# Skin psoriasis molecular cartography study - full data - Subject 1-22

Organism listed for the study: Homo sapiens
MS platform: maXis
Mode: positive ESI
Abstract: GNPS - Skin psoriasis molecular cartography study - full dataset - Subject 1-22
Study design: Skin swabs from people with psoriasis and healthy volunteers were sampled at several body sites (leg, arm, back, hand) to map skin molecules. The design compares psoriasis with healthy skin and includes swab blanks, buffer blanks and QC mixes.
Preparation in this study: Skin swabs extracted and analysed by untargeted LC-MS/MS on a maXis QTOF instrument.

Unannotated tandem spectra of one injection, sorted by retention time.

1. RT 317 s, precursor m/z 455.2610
Mass | I
:--- | :---
455.2662 | 999
113.0564 | 513
261.1178 | 472
453.1871 | 466
193.1609 | 425
179.1069 | 419
238.1633 | 419
331.2897 | 398
221.1153 | 385
211.1284 | 378
327.1453 | 378
351.2026 | 378
239.1184 | 371
191.1437 | 364
256.1750 | 364
319.1051 | 364
341.2231 | 364
147.1137 | 358
259.0883 | 358
329.1764 | 358
284.2599 | 351
426.3499 | 344

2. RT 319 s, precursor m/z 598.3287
Mass | I
:--- | :---
598.3275 | 999
409.2149 | 726
101.0270 | 398
437.2056 | 393
595.3636 | 354
354.1857 | 333
353.2323 | 315
422.2142 | 294
233.7994 | 277
245.1349 | 277
273.0961 | 277
295.1543 | 277
125.0922 | 268
596.3447 | 268
95.0865 | 264
197.0801 | 259
340.0858 | 259
478.9685 | 255
307.1453 | 251
595.3284 | 251
169.1208 | 233
169.0846 | 229

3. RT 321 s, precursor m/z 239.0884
Mass | I
:--- | :---
239.0910 | 999
208.0961 | 388
163.0760 | 325
174.1077 | 261
172.1068 | 223
214.9861 | 178
161.9316 | 38

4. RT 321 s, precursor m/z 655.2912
Mass | I
:--- | :---
655.2930 | 999
437.1927 | 186
301.1751 | 132
283.1634 | 123
137.1050 | 117
653.3549 | 103
171.1172 | 101
113.0564 | 98
168.1088 | 98
438.1974 | 98
612.3651 | 97
207.0965 | 95
268.0928 | 92
491.2321 | 89
537.3078 | 89
199.1384 | 88
333.2138 | 88
369.1980 | 86
426.9124 | 86
262.1016 | 85
637.3795 | 85
641.4464 | 85

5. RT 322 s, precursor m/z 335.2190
Mass | I
:--- | :---
335.2170 | 999
294.2021 | 423
317.2045 | 423
275.0938 | 417
227.0550 | 384
289.1603 | 384
156.1456 | 370
306.1948 | 357
209.1125 | 324
237.1029 | 324
333.1675 | 318
149.0927 | 298
319.2329 | 298
263.0842 | 284
318.1115 | 284
171.0990 | 278
301.0888 | 271
153.1297 | 258
220.1704 | 251
206.2448 | 232
319.1157 | 232
201.1605 | 192

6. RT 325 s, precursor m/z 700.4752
Mass | I
:--- | :---
598.2789 | 999
195.1008 | 954
663.2991 | 954
495.3248 | 942
401.2798 | 873
437.1927 | 861
286.3208 | 838
685.3750 | 838
627.4310 | 769
498.3202 | 758
568.3643 | 747
451.1903 | 735
296.1590 | 678
475.1644 | 678
489.2512 | 678
607.3475 | 678
227.1867 | 666
281.1940 | 666
286.2727 | 666
133.1006 | 643
287.2769 | 643
497.2734 | 643

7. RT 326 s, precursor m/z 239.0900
Mass | I
:--- | :---
239.0883 | 999
105.0322 | 638
185.0935 | 444
163.0755 | 347
205.8967 | 291
121.0979 | 284

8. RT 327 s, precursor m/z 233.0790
Mass | I
:--- | :---
173.0828 | 999
218.1180 | 813
224.0843 | 690
224.2034 | 619
221.1065 | 610
217.1046 | 592
155.0694 | 583
202.1175 | 460
215.0561 | 424
149.0854 | 416
202.1825 | 389
111.0384 | 239

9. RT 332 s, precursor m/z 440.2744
Mass | I
:--- | :---
268.2650 | 999
307.1905 | 360
137.1306 | 263
183.1809 | 214
269.2655 | 214
279.1942 | 207
339.1294 | 207
268.3174 | 204
281.1841 | 200
249.0816 | 187
95.0458 | 183
239.0906 | 183
341.2010 | 183
140.1430 | 180
422.2916 | 180
329.1330 | 173
141.0907 | 162
270.2649 | 159
343.2457 | 159
424.3121 | 159
403.1338 | 156
286.2839 | 152

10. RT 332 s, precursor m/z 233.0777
Mass | I
:--- | :---
217.1062 | 999
111.0446 | 355
184.0887 | 339
101.0609 | 333
202.1146 | 300
173.0784 | 294
193.1138 | 294
143.1050 | 283
233.0784 | 228
218.1015 | 205

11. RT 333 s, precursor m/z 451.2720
Mass | I
:--- | :---
451.2683 | 999
449.2888 | 976
337.0990 | 874
221.1271 | 863
402.1804 | 840
432.2439 | 829
263.1632 | 772
410.7008 | 749
151.1117 | 693
235.0869 | 659
140.0686 | 647
363.1344 | 647
425.7671 | 647
115.0862 | 624
219.0597 | 624
449.1870 | 624
334.7433 | 613
314.9636 | 590
363.1722 | 590
433.2612 | 590
393.7295 | 579
409.7587 | 579

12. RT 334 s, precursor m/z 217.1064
Mass | I
:--- | :---
215.0231 | 999
217.1053 | 841
204.0503 | 746
155.0742 | 500
83.0501 | 493
105.0321 | 452
195.0663 | 431
173.0839 | 424
197.0142 | 397
187.0241 | 376
112.0482 | 335
180.0010 | 280
183.0974 | 274
178.9995 | 205

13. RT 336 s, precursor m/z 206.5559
Mass | I
:--- | :---
105.0334 | 999
195.0497 | 358
197.0139 | 260
125.0610 | 245
204.0511 | 230
165.0453 | 218
160.9928 | 194
106.0329 | 167
194.9692 | 161
178.9965 | 152
106.0575 | 125

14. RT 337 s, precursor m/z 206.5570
Mass | I
:--- | :---
105.0325 | 999
204.0534 | 416
160.9903 | 365
179.0005 | 359
197.0141 | 309
195.0512 | 265
196.0450 | 235
161.9899 | 221
171.1017 | 221
105.0547 | 117
122.1503 | 77

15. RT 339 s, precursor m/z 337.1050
Mass | I
:--- | :---
337.1055 | 999
123.0087 | 40
207.0852 | 36
238.1512 | 36
193.1223 | 34
268.3306 | 32
227.1930 | 31
252.8104 | 31
335.2639 | 31
259.1268 | 30
239.1585 | 30
203.0287 | 28
86.0978 | 27
149.0588 | 27
318.9810 | 27
162.1316 | 26
212.1739 | 26
273.0995 | 26
291.2060 | 26
318.0728 | 25
126.1037 | 24
189.0935 | 24

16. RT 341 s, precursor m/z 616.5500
Mass | I
:--- | :---
282.2779 | 999
300.2897 | 786
283.2821 | 353
252.2678 | 280
301.2952 | 247
220.1587 | 189
319.2261 | 181
208.1301 | 177
613.3597 | 174
211.2223 | 165
241.1486 | 157
393.2134 | 157
535.2391 | 157
227.1241 | 152
345.2526 | 150
568.3556 | 150
283.0542 | 148
315.0945 | 148
284.2830 | 145
387.2678 | 138
101.0610 | 135
216.1128 | 135

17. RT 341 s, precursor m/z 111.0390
Mass | I
:--- | :---
98.5129 | 999
90.5288 | 367
108.5348 | 282
99.0141 | 266
99.5287 | 253
93.4671 | 223
96.0077 | 223
96.2162 | 122

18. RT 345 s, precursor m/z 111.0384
Mass | I
:--- | :---
99.0159 | 999
74.9771 | 836
100.0383 | 708
88.0231 | 699
97.0271 | 236
95.1175 | 127

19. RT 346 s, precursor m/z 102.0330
Mass | I
:--- | :---
97.0286 | 999
88.0211 | 676
79.0185 | 292
99.0228 | 253
98.0303 | 240
99.9289 | 209
82.0549 | 135

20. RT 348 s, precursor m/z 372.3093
Mass | I
:--- | :---
372.3104 | 999
85.0280 | 731
341.1385 | 261
137.1049 | 245
255.2371 | 233
289.1737 | 229
336.2579 | 225
352.2538 | 221
153.0902 | 217
314.2407 | 209
370.3217 | 205
209.1153 | 201
269.2592 | 201
277.2245 | 197
353.2392 | 194
103.0713 | 190
171.0990 | 182
319.2612 | 182
357.2599 | 174
356.2799 | 166
356.3174 | 166
357.2223 | 166

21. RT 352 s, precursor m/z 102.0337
Mass | I
:--- | :---
88.0208 | 999
97.0310 | 882
79.0185 | 517
89.9698 | 234

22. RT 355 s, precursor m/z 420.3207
Mass | I
:--- | :---
420.3266 | 999
401.2278 | 629
241.0679 | 551
368.2624 | 491
332.1511 | 482
403.7803 | 482
282.1681 | 474
191.1737 | 413
335.1832 | 413
192.0736 | 405
110.0705 | 388
156.0759 | 388
405.3358 | 379
211.1382 | 370
372.6933 | 370
379.1737 | 362
347.2124 | 344
361.2311 | 344
171.1379 | 327
247.1524 | 327
222.0591 | 310
380.1875 | 310

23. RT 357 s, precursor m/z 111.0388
Mass | I
:--- | :---
99.5294 | 999
87.0030 | 605
98.5151 | 561
100.5140 | 481
89.5046 | 416
90.5268 | 394
86.7112 | 357
99.5537 | 350
107.0157 | 343
99.3535 | 233

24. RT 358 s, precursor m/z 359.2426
Mass | I
:--- | :---
163.0771 | 999
357.1419 | 991
217.1411 | 810
359.2380 | 708
248.1194 | 645
218.9362 | 606
164.0738 | 551
322.8019 | 496
125.0966 | 480
95.0846 | 472
315.1332 | 448
323.2557 | 448
97.0996 | 440
179.0981 | 433
181.0963 | 433
157.1209 | 417
223.1152 | 417
357.1925 | 409
126.9355 | 401
202.1514 | 401
223.1509 | 393
268.1254 | 346

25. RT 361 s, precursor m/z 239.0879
Mass | I
:--- | :---
85.1063 | 999
162.0125 | 900
128.1163 | 851
141.0907 | 819
163.0745 | 819
221.1152 | 737
223.0973 | 704
237.2192 | 557

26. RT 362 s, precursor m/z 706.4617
Mass | I
:--- | :---
365.1335 | 999
704.4106 | 626
386.2353 | 535
209.0320 | 485
229.0333 | 478
452.1411 | 471
671.4310 | 471
368.2284 | 457
497.2736 | 450
91.0554 | 429
379.1342 | 429
459.3515 | 429
669.4266 | 429
696.4661 | 429
178.1681 | 422
298.1467 | 422
383.2133 | 422
225.1210 | 415
433.2364 | 415
664.3391 | 415
291.1718 | 408
353.2807 | 408

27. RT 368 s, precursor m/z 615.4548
Mass | I
:--- | :---
319.2260 | 999
595.3698 | 508
316.3279 | 497
577.3856 | 461
613.9153 | 455
127.1124 | 431
192.1536 | 431
298.3120 | 431
441.3258 | 408
249.2195 | 396
317.2184 | 390
489.3259 | 390
336.0720 | 384
341.2192 | 384
319.2931 | 367
154.1152 | 355
301.2143 | 355
335.1906 | 355
435.2827 | 355
454.8037 | 343
335.2198 | 337
337.2100 | 337

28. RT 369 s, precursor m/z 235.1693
Mass | I
:--- | :---
217.1063 | 999
235.1713 | 761
156.0735 | 397
144.9778 | 370
218.1102 | 324
93.0657 | 311
179.0953 | 311
188.0068 | 278
199.1382 | 238

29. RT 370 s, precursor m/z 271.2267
Mass | I
:--- | :---
143.1003 | 999
217.1945 | 957
237.1397 | 942
99.0822 | 844
170.1694 | 802
179.1460 | 760
83.0846 | 689
185.1557 | 689
155.1411 | 647
88.9638 | 633
203.1730 | 633
237.2284 | 619
235.2057 | 605
207.1680 | 591
251.2007 | 563
190.0349 | 478
137.0584 | 366

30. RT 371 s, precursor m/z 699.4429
Mass | I
:--- | :---
699.4415 | 999
697.4190 | 203
415.1768 | 132
181.0454 | 75
415.2254 | 75
663.4338 | 75
121.1001 | 73
279.1709 | 73
133.0846 | 72
227.1478 | 72
678.4216 | 72
417.3264 | 71
573.2327 | 71
697.3622 | 70
386.2039 | 69
216.1301 | 66
479.2205 | 66
650.7235 | 65
287.1355 | 64
658.8779 | 64
680.3906 | 63
231.1713 | 61

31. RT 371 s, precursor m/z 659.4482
Mass | I
:--- | :---
623.4238 | 999
623.4581 | 625
659.4547 | 527
605.4335 | 509
135.0850 | 490
219.0920 | 423
429.2814 | 417
287.3040 | 411
489.2425 | 411
603.2100 | 411
610.3348 | 398
99.0485 | 392
173.0940 | 392
197.1078 | 392
435.4073 | 392
637.2942 | 392
215.1405 | 386
189.1179 | 380
137.1362 | 374
234.1155 | 374
237.1212 | 374
181.0160 | 355

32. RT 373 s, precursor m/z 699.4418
Mass | I
:--- | :---
699.4426 | 999
511.3452 | 150
401.2517 | 110
298.1911 | 81
176.1042 | 79
205.1270 | 73
154.0978 | 72
323.1588 | 72
185.0906 | 69
344.2221 | 69
111.1137 | 67
251.1438 | 67
337.1150 | 67
201.0532 | 65
404.2039 | 62
201.1631 | 61
316.0757 | 61
452.3141 | 61
333.1917 | 60
665.4201 | 59
682.4192 | 59
159.1130 | 58

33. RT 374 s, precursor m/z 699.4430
Mass | I
:--- | :---
699.4393 | 999
697.4073 | 138
208.1074 | 133
326.2754 | 120
651.9357 | 120
511.3225 | 114
211.0457 | 111
470.3491 | 106
140.0747 | 103
697.4943 | 102
195.0995 | 97
415.2332 | 96
421.1849 | 96
682.4481 | 96
307.1972 | 94
682.8607 | 93
691.9401 | 93
237.1609 | 90
467.3488 | 90
211.1266 | 88
485.8403 | 88
171.0391 | 87

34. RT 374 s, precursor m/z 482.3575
Mass | I
:--- | :---
480.3458 | 999
104.1079 | 480
482.3586 | 309
184.0785 | 305
468.7509 | 261
465.3380 | 255
313.2709 | 231
310.2640 | 228
221.1180 | 208
479.3159 | 201
283.2845 | 194
341.2668 | 188
195.0773 | 184
308.2973 | 174
355.2411 | 174
133.0845 | 171
387.2201 | 171
149.0901 | 168
207.0963 | 168
273.0991 | 168
368.0984 | 164
467.3188 | 161

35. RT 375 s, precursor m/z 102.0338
Mass | I
:--- | :---
97.0287 | 999
88.0224 | 944
79.0194 | 523
82.0117 | 460

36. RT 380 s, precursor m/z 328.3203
Mass | I
:--- | :---
328.3246 | 999
310.3151 | 402
159.1256 | 327
113.0986 | 263
309.2495 | 225
255.1672 | 218
95.0864 | 199
282.2851 | 184
292.3022 | 180
123.1189 | 161
245.1471 | 158
281.2807 | 158
93.0657 | 150
109.0966 | 150
280.3008 | 139
190.1636 | 135
206.1905 | 135
311.3262 | 128
237.1334 | 120
125.0587 | 116
239.2289 | 116
161.1634 | 79

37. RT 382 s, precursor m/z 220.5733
Mass | I
:--- | :---
209.0618 | 999
178.9995 | 973
215.0260 | 766
106.0410 | 594
164.0812 | 594
218.0691 | 594
161.9998 | 560
163.0838 | 542
105.0351 | 482
172.0337 | 422
162.9906 | 405
197.0537 | 405
160.9892 | 388
213.9931 | 388
113.9607 | 353
164.9814 | 353
95.0729 | 301
163.1505 | 146
211.8002 | 77

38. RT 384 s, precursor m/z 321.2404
Mass | I
:--- | :---
321.2356 | 999
93.0716 | 456
296.3646 | 443
303.2557 | 418
305.2530 | 387
181.1071 | 362
121.0673 | 350
189.1618 | 325
319.2224 | 325
263.2455 | 319
207.1424 | 287
201.1775 | 250
178.0223 | 231
264.1268 | 231
302.2249 | 231
299.0469 | 225
295.7216 | 206
281.2476 | 200
299.1432 | 200
295.6942 | 194
319.0129 | 144
302.0384 | 131

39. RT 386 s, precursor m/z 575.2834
Mass | I
:--- | :---
575.2852 | 999
95.0865 | 131
360.2384 | 120
497.9477 | 120
570.0482 | 108
495.3250 | 104
133.0869 | 103
471.9417 | 98
533.8893 | 97
111.9220 | 96
185.1313 | 94
114.1030 | 91
368.3085 | 90
455.3365 | 89
535.3188 | 87
572.2812 | 87
404.1523 | 83
207.1022 | 82
333.1884 | 82
403.2536 | 82
115.0734 | 80
540.3348 | 80

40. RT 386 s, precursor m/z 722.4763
Mass | I
:--- | :---
722.4727 | 999
133.0896 | 567
89.0623 | 332
291.2260 | 311
713.9669 | 229
117.0910 | 223
235.1356 | 223
705.4471 | 209
81.8947 | 206
247.2016 | 206
85.0312 | 203
521.3278 | 200
165.0955 | 188
237.0478 | 185
308.1944 | 185
419.2211 | 185
336.2580 | 182
191.1024 | 179
197.0761 | 176
324.2321 | 176
327.1798 | 176
537.3353 | 173

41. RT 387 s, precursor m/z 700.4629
Mass | I
:--- | :---
700.4694 | 999
133.0853 | 769
691.9477 | 651
698.4414 | 565
355.2338 | 559
605.4136 | 493
513.2976 | 486
652.3544 | 486
268.1643 | 473
233.1341 | 460
166.1018 | 453
343.2420 | 453
139.1118 | 447
247.9690 | 421
459.3515 | 421
155.1038 | 414
221.1448 | 414
226.1572 | 414
629.7588 | 414
247.2139 | 408
289.2448 | 408
144.0769 | 401

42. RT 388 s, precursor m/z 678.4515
Mass | I
:--- | :---
678.4485 | 999
669.9451 | 592
133.0862 | 486
291.2280 | 380
606.8492 | 325
89.0650 | 307
248.2117 | 279
318.2048 | 252
641.4310 | 243
675.3625 | 237
470.3275 | 228
125.9317 | 225
177.1150 | 219
223.1506 | 219
367.3474 | 210
434.1469 | 210
669.4312 | 210
165.0872 | 206
181.1255 | 206
296.1965 | 203
624.4267 | 197
281.0739 | 194

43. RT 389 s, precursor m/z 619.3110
Mass | I
:--- | :---
320.2552 | 999
619.3107 | 820
321.2570 | 360
617.3728 | 352
199.1270 | 246
539.4214 | 218
325.2872 | 212
177.1096 | 209
89.0612 | 204
77.0378 | 195
243.0940 | 190
343.2714 | 190
369.1711 | 190
147.0823 | 187
322.2340 | 179
361.6735 | 179
549.8586 | 179
157.0834 | 176
189.1561 | 176
571.3160 | 173
244.2080 | 170
294.2463 | 170

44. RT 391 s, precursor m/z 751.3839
Mass | I
:--- | :---
751.3906 | 999
631.4318 | 337
749.4615 | 323
650.4475 | 252
651.4548 | 232
731.4404 | 204
749.4211 | 204
509.2521 | 201
339.2466 | 192
671.4909 | 187
265.2166 | 181
357.2637 | 181
407.2524 | 181
479.3033 | 167
227.2407 | 164
133.0881 | 161
247.0183 | 161
489.2425 | 161
125.0365 | 159
203.1021 | 159
352.2464 | 153
714.3435 | 153

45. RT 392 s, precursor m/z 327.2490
Mass | I
:--- | :---
327.2505 | 999
285.2825 | 558
274.1582 | 491
269.3246 | 466
153.8390 | 441
121.1001 | 408
130.8648 | 391
255.1578 | 391
310.3168 | 375
311.6595 | 375
269.0310 | 350
308.2227 | 350
312.3337 | 341
99.0822 | 316
310.1208 | 300
282.8901 | 291
300.8405 | 266
287.0750 | 208
289.1434 | 142
325.0989 | 117
316.8257 | 83

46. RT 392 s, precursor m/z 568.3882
Mass | I
:--- | :---
227.2025 | 999
139.0790 | 745
555.3545 | 708
411.2611 | 663
522.2860 | 654
224.1378 | 636
559.4048 | 627
155.1089 | 608
102.0666 | 599
551.4029 | 599
227.1269 | 581
163.0770 | 572
566.4089 | 554
352.7503 | 545
261.2012 | 536
313.2725 | 536
423.3136 | 536
559.8763 | 527
566.3367 | 527
568.3874 | 527
169.0974 | 509
175.0954 | 509

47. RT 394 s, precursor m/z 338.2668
Mass | I
:--- | :---
164.0711 | 999
328.1636 | 813
151.0986 | 651
317.1725 | 639
133.0823 | 616
195.1774 | 604
309.2112 | 581
267.1204 | 569
161.1281 | 546
200.9801 | 546
315.1330 | 546
319.2435 | 546
319.2933 | 534
336.7248 | 523
171.1185 | 511
316.1007 | 511
332.2709 | 511
205.1614 | 476
235.1296 | 476
311.3648 | 453
275.2323 | 418
148.8670 | 70

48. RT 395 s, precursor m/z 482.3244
Mass | I
:--- | :---
310.3114 | 999
311.3122 | 289
312.3067 | 135
149.1364 | 92
389.2377 | 92
135.0817 | 91
91.0535 | 89
85.0623 | 87
92.0559 | 85
181.1177 | 85
168.0985 | 80
183.1217 | 80
221.0946 | 78
335.1872 | 78
276.2061 | 77
465.3573 | 77
147.0462 | 76
245.2157 | 76
226.0974 | 74
474.3243 | 74
177.0898 | 73
329.3242 | 73

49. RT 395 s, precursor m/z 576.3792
Mass | I
:--- | :---
125.0944 | 999
215.1639 | 669
227.1329 | 669
450.7726 | 651
520.2571 | 624
410.2015 | 606
289.2193 | 580
106.0534 | 571
119.0871 | 571
542.3701 | 571
175.1612 | 562
219.1362 | 562
277.2279 | 562
303.1413 | 562
377.0314 | 562
253.2023 | 553
371.2904 | 535
245.2312 | 526
531.3110 | 526
131.0855 | 500
347.9651 | 500
235.1692 | 490

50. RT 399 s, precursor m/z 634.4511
Mass | I
:--- | :---
634.4438 | 999
291.2290 | 423
425.3076 | 414
191.1436 | 320
208.1104 | 320
229.1651 | 316
271.2265 | 312
184.0671 | 299
617.4235 | 295
133.0891 | 290
221.1460 | 286
285.1179 | 282
337.0857 | 282
332.7167 | 278
193.1303 | 273
207.1365 | 273
503.0398 | 273
167.1076 | 256
194.1013 | 256
286.0888 | 256
315.2635 | 252
321.2178 | 252

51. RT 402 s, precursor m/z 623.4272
Mass | I
:--- | :---
621.3895 | 999
621.4017 | 789
189.1589 | 654
101.0609 | 563
441.3426 | 533
287.9529 | 518
357.2562 | 518
152.0687 | 503
198.1352 | 466
253.1042 | 458
319.0908 | 451
125.1032 | 443
249.9985 | 443
417.2736 | 443
437.3050 | 436
140.1430 | 428
309.1237 | 428
596.3307 | 421
322.1484 | 413
531.3797 | 413
607.4015 | 413
463.3138 | 390

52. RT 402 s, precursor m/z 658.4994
Mass | I
:--- | :---
658.5069 | 999
453.3322 | 781
454.3457 | 705
180.1024 | 401
471.3469 | 375
409.3040 | 350
609.4365 | 340
89.0594 | 325
217.1277 | 325
444.1326 | 325
644.4303 | 320
99.0762 | 314
124.0493 | 314
97.0642 | 309
187.1004 | 309
215.1368 | 309
425.2257 | 309
173.1359 | 304
311.2350 | 304
475.2642 | 304
302.9647 | 299
323.2055 | 299

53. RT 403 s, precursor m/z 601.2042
Mass | I
:--- | :---
601.2071 | 999
415.2549 | 222
381.0936 | 220
121.0737 | 173
345.1966 | 169
397.2953 | 169
140.0747 | 161
307.1868 | 161
279.1641 | 159
221.1890 | 154
557.2249 | 154
307.1380 | 151
545.4109 | 151
233.0854 | 149
192.9977 | 147
191.1050 | 144
441.2421 | 144
319.2255 | 142
263.0839 | 137
287.2034 | 137
593.8959 | 137
276.0605 | 132

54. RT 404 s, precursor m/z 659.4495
Mass | I
:--- | :---
453.3362 | 999
527.3132 | 590
657.4434 | 491
337.1020 | 453
512.3428 | 437
212.1215 | 420
475.8145 | 420
137.1282 | 404
170.1199 | 404
471.3493 | 404
111.0466 | 366
97.1034 | 360
174.0630 | 360
217.1219 | 360
410.3260 | 360
100.0521 | 344
229.1565 | 344
261.0854 | 328
460.2719 | 328
383.1819 | 322
455.3209 | 322
89.0612 | 317

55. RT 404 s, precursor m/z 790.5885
Mass | I
:--- | :---
790.5853 | 999
133.0857 | 487
463.3052 | 332
133.1075 | 327
623.1310 | 323
203.1786 | 311
232.1516 | 285
178.1160 | 281
640.8873 | 281
347.2126 | 269
777.1401 | 269
787.5491 | 264
389.3121 | 252
130.8534 | 248
744.3585 | 248
321.2071 | 239
139.1118 | 235
442.2451 | 235
609.3284 | 235
677.3656 | 235
725.5072 | 235
311.0490 | 231

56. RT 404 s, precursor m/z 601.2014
Mass | I
:--- | :---
601.2076 | 999
415.2498 | 218
133.0901 | 151
338.1087 | 124
479.1715 | 118
189.0632 | 105
598.4783 | 105
384.2881 | 102
455.3168 | 100
233.0841 | 98
265.0708 | 95
309.1761 | 92
423.1907 | 92
179.1060 | 90
543.1942 | 90
193.0806 | 88
469.4529 | 88
407.3115 | 87
453.2449 | 87
153.0927 | 85
283.1599 | 85
154.9727 | 84

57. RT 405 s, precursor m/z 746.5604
Mass | I
:--- | :---
746.5536 | 999
383.1899 | 337
133.0837 | 325
424.1935 | 287
729.5375 | 287
509.3147 | 282
389.9595 | 266
249.1505 | 257
89.0596 | 253
285.2018 | 249
283.1575 | 245
603.3563 | 245
337.1954 | 236
690.1271 | 236
113.1303 | 232
385.1837 | 228
177.1135 | 223
257.0761 | 223
421.2585 | 223
213.1274 | 219
399.1680 | 215
429.2854 | 215

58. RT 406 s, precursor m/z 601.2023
Mass | I
:--- | :---
601.2065 | 999
381.0981 | 369
177.1135 | 312
415.2498 | 297
103.0753 | 229
199.1327 | 211
255.0911 | 193
592.8163 | 190
563.3801 | 181
225.0524 | 178
599.3574 | 178
95.0865 | 172
298.2427 | 172
189.1179 | 166
322.2412 | 166
455.3763 | 166
549.3740 | 166
251.1061 | 161
407.2995 | 161
441.2841 | 161
582.3356 | 161
283.2646 | 158

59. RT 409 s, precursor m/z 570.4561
Mass | I
:--- | :---
570.4572 | 999
371.2299 | 327
133.0850 | 303
553.4276 | 303
510.2931 | 197
554.4350 | 195
292.8430 | 183
283.1742 | 175
528.4872 | 164
213.1165 | 155
568.4380 | 155
303.1881 | 148
97.1034 | 146
177.1106 | 146
157.1033 | 133
384.2958 | 133
553.2292 | 133
113.1334 | 130
409.1993 | 130
408.9178 | 128
509.3864 | 128
312.1192 | 124

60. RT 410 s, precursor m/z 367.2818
Mass | I
:--- | :---
367.2859 | 999
320.9435 | 475
193.0834 | 382
121.1000 | 333
148.1184 | 333
343.2051 | 328
128.9569 | 322
324.0100 | 306
365.1486 | 284
238.0036 | 273
291.1920 | 257
127.1505 | 251
265.8741 | 251
331.2118 | 251
339.1256 | 246
128.8914 | 218
315.2388 | 207
245.0662 | 202
269.9643 | 202
365.2664 | 158
297.9544 | 76
